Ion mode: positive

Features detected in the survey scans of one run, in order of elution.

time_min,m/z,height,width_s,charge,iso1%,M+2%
16.88,291.259,4.7e1,6,-,-,-
16.89,567.565,1.7e2,4,-,-,-
16.89,473.373,1.5e2,5,-,-,-
16.89,596.501,1.5e2,6,-,-,-
16.89,647.617,1.3e2,5,-,-,-
16.89,474.402,1.1e2,14,-,-,-
16.89,541.549,9.6e1,8,-,-,-
16.89,407.337,9.3e1,26,-,-,-
16.89,697.604,9.1e1,6,-,-,-
16.89,744.574,8.9e1,5,-,-,-
16.89,457.362,7.5e1,4,-,-,-
16.89,429.315,7.3e1,5,-,-,-
16.90,712.618,1.7e2,3,-,-,-
16.90,633.605,1.6e2,2,-,-,-
16.90,696.632,1.0e2,5,-,-,-
16.90,710.639,8.9e1,10,-,-,-
16.90,706.703,7.2e1,3,-,-,-
16.90,498.402,1.5e2,7,-,-,-
16.90,467.420,1.5e2,8,-,-,-
16.90,654.584,1.4e2,6,-,-,-
16.90,511.498,1.3e2,14,-,-,-
16.91,624.638,1.7e2,4,-,-,-
16.91,464.421,1.6e2,9,-,-,-
16.91,466.430,1.5e2,3,-,-,-
16.91,702.687,1.0e2,6,-,-,-
16.91,746.563,1.0e2,8,-,-,-
16.91,380.326,9.2e1,7,-,-,-
16.91,367.307,7.6e1,3,-,-,-
16.91,514.536,6.1e1,3,-,-,-
16.92,559.480,1.7e2,6,-,-,-
16.92,676.668,1.6e2,4,-,-,-
16.92,680.695,1.0e2,9,-,-,-
16.92,425.377,9.8e1,3,-,-,-
16.92,700.672,9.2e1,4,-,-,-
16.92,470.468,7.9e1,5,-,-,-
16.92,432.355,4.8e1,21,-,-,-
16.93,686.646,1.3e2,13,-,-,-
16.93,631.586,1.3e2,8,-,-,-
16.94,542.440,1.9e2,4,-,-,-
16.94,543.443,1.8e2,4,-,-,-
16.94,509.480,1.7e2,10,-,-,-
16.94,671.590,1.3e2,3,-,-,-
16.94,499.409,1.1e2,4,-,-,-
16.94,349.291,4.3e1,6,-,-,-
16.95,789.472,1.5e2,4,-,-,-
16.95,712.461,1.5e2,4,1,50,49
16.95,335.281,1.5e2,28,-,-,-
16.95,682.614,1.3e2,4,-,-,-
16.95,702.674,1.2e2,11,-,-,-
16.95,664.544,1.1e2,7,-,-,-
16.95,734.440,9.4e1,4,-,-,-
16.95,714.686,7.6e1,3,-,-,-
16.95,605.375,7.2e1,3,-,-,-
16.95,730.711,7.1e1,17,-,-,-
16.95,667.683,6.0e1,7,-,-,-
16.96,732.455,1.7e2,4,1,45,-
16.96,650.542,1.6e2,5,-,-,-
16.96,568.459,1.6e2,5,-,-,-
16.96,503.419,1.5e2,3,-,-,-
16.96,692.428,1.4e2,5,-,-,-
16.96,410.353,1.4e2,4,-,-,-
16.96,672.421,1.1e2,4,-,-,-
16.96,710.625,9.9e1,4,-,-,-
16.96,837.553,9.7e1,4,-,-,-
16.96,754.477,8.1e1,3,-,-,-
16.96,584.607,7.9e1,3,-,-,-
16.96,513.514,7.6e1,9,-,-,-
16.96,693.422,7.0e1,3,-,-,-
16.96,725.372,1.2e2,4,-,-,-
16.96,805.457,1.2e2,5,-,-,-
16.96,423.359,1.0e2,7,-,-,-
16.96,768.711,6.3e1,4,-,-,-
16.97,529.431,1.9e2,8,-,-,-
16.97,605.580,1.7e2,6,-,-,-
16.97,541.556,8.3e1,6,-,-,-
16.98,486.398,9.0e1,4,-,-,-
16.98,705.222,6.1e1,2,-,-,-
16.99,611.522,1.2e2,7,-,-,-
16.99,395.338,1.1e2,3,-,-,-
16.99,692.700,9.7e1,5,-,-,-
16.99,691.678,7.9e1,8,-,-,-
16.99,953.602,7.7e1,3,-,-,-
17.00,598.532,1.7e2,4,-,-,-
17.00,489.414,1.4e2,7,-,-,-
17.00,453.408,1.3e2,18,-,-,-
17.00,511.506,1.2e2,3,-,-,-
17.01,649.636,1.7e2,13,-,-,-
17.01,226.186,1.2e2,4,-,-,-
17.01,517.444,1.7e2,4,-,-,-
17.01,475.398,1.7e2,13,-,-,-
17.01,406.332,1.3e2,18,-,-,-
17.01,384.354,1.0e2,5,-,-,-
17.01,469.446,9.1e1,11,-,-,-
17.01,741.620,8.9e1,5,-,-,-
17.01,431.338,8.7e1,8,-,-,-
17.01,511.402,8.6e1,4,-,-,-
17.01,352.315,7.2e1,5,-,-,-
17.01,149.028,5.7e1,10,-,-,-
17.02,584.502,1.8e2,7,-,-,-
17.02,599.511,1.7e2,6,-,-,-
17.02,569.472,1.5e2,17,-,-,-
17.02,641.546,1.3e2,3,-,-,-
17.02,703.557,1.1e2,5,-,-,-
17.02,484.484,1.1e2,17,-,-,-
17.02,426.405,7.4e1,6,-,-,-
17.02,998.641,6.7e1,3,-,-,-
17.02,533.365,5.3e1,11,-,-,-
17.03,623.630,1.3e2,4,-,-,-
17.03,744.590,9.6e1,10,-,-,-
17.03,975.537,9.1e1,8,-,-,-
17.03,433.349,8.4e1,4,-,-,-
17.03,429.325,8.4e1,7,-,-,-
17.03,719.703,5.7e1,3,-,-,-
17.04,688.653,1.8e2,9,1,51,-
17.04,712.628,1.8e2,39,1,62,-
17.04,968.621,1.4e2,7,1,68,-
17.04,514.435,1.2e2,22,-,-,-
17.04,484.493,1.1e2,13,-,-,-
17.04,695.573,9.6e1,10,-,-,-
17.04,366.328,9.2e1,6,-,-,-
17.04,691.688,7.9e1,4,-,-,-
17.04,500.511,5.2e1,3,-,-,-
17.05,525.515,1.7e2,4,-,-,-
17.05,568.471,1.4e2,21,-,-,-
17.05,661.641,1.4e2,8,-,-,-
17.05,655.559,1.3e2,4,-,-,-
17.05,471.373,1.2e2,15,-,-,-
17.05,509.373,1.2e2,3,-,-,-
17.05,582.488,1.1e2,9,-,-,-
17.05,541.556,9.7e1,4,-,-,-
17.05,367.313,7.4e1,13,-,-,-
17.06,479.431,1.9e2,5,-,-,-
17.06,545.473,1.9e2,26,-,-,-
17.06,464.415,1.8e2,11,-,-,-
17.06,449.383,1.7e2,62,-,-,-
17.06,928.546,1.7e2,3,-,-,-
17.06,686.642,1.7e2,5,-,-,-
17.06,441.376,1.7e2,4,-,-,-
17.06,617.572,1.6e2,19,-,-,-
17.06,758.219,1.6e2,9,1,61,54
17.06,462.401,1.4e2,5,-,-,-
17.06,583.481,1.2e2,3,-,-,-
17.06,448.385,1.2e2,18,-,-,-
17.06,929.565,1.1e2,5,-,-,-
17.06,888.527,1.1e2,7,1,53,-
17.06,706.700,1.1e2,4,-,-,-
17.06,714.564,7.5e1,5,-,-,-
17.06,413.283,7.3e1,4,-,-,-
17.06,934.527,6.1e1,3,-,-,-
17.06,1024.646,6.0e1,5,-,-,-
17.07,495.457,1.8e2,37,-,-,-
17.07,512.413,1.7e2,46,-,-,-
17.07,436.384,1.2e2,5,-,-,-
17.07,420.347,1.1e2,4,-,-,-
17.07,411.365,1.0e2,42,-,-,-
17.07,380.327,9.9e1,5,-,-,-
17.07,433.354,9.4e1,15,-,-,-
17.07,102.093,8.6e1,26,-,-,-
17.07,893.483,7.2e1,7,-,-,-
17.07,467.346,6.9e1,6,-,-,-
17.07,910.484,5.3e1,3,-,-,-
17.07,447.365,1.7e2,5,-,-,-
17.07,424.376,1.6e2,18,-,-,-
17.07,696.617,1.6e2,4,-,-,-
17.07,699.611,1.2e2,6,-,-,-
17.07,703.547,1.1e2,17,-,-,-
17.07,403.304,1.0e2,5,-,-,-
17.07,716.691,1.0e2,9,-,-,-
17.07,392.307,9.7e1,15,-,-,-
17.07,681.566,9.1e1,2,-,-,-
17.07,527.537,8.1e1,7,-,-,-
17.07,412.386,7.2e1,16,-,-,-
17.07,444.352,6.8e1,4,-,-,-
17.08,597.616,1.3e2,13,-,-,-
17.08,714.676,1.0e2,5,-,-,-
17.08,747.577,9.2e1,3,-,-,-
17.08,528.544,6.1e1,4,-,-,-
17.09,569.470,1.5e2,4,-,-,-
17.09,704.699,1.3e2,4,-,-,-
17.09,596.500,1.2e2,8,-,-,-
17.09,710.616,1.2e2,5,-,-,-
17.09,567.461,1.1e2,5,-,-,-
17.09,536.171,8.3e1,4,-,-,-
17.09,402.302,6.5e1,11,-,-,-
17.09,803.620,4.6e1,4,-,-,-
17.10,516.447,1.8e2,19,-,-,-
17.10,451.400,1.7e2,15,-,-,-
17.10,638.534,1.3e2,11,-,-,-
17.10,655.567,1.3e2,9,-,-,-
17.10,556.579,9.5e1,23,-,-,-
17.10,612.640,8.0e1,5,-,-,-
17.10,500.516,6.3e1,9,-,-,-
17.11,461.381,1.8e2,48,-,-,-
17.11,629.541,1.8e2,5,-,-,-
17.11,455.400,1.7e2,5,-,-,-
17.11,668.594,1.6e2,4,-,-,-
17.11,470.458,1.4e2,5,-,-,-
17.11,583.492,1.2e2,3,-,-,-
17.11,639.664,9.6e1,5,-,-,-
17.11,539.435,9.4e1,3,-,-,-
